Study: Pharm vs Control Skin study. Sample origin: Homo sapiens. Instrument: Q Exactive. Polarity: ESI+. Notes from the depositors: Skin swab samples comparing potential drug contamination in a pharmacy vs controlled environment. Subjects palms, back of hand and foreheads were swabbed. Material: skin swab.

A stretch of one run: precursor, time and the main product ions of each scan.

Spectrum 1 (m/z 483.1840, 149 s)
strong, over 30%: m/z 483.1851
medium, 10 to 30%: m/z 123.0441,137.0603,303.0854
weak, up to 10%: m/z 123.0357,138.0633,319.7819,366.3229

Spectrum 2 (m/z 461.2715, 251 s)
strong, over 30%: m/z 461.2722
medium, 10 to 30%: m/z 125.0961,312.7791
weak, up to 10%: m/z 63.9695,64.9532,69.0342,95.0856,107.0856,129.0645,147.1174,210.1485,217.1432,286.1565,301.0500,312.8120,442.6942
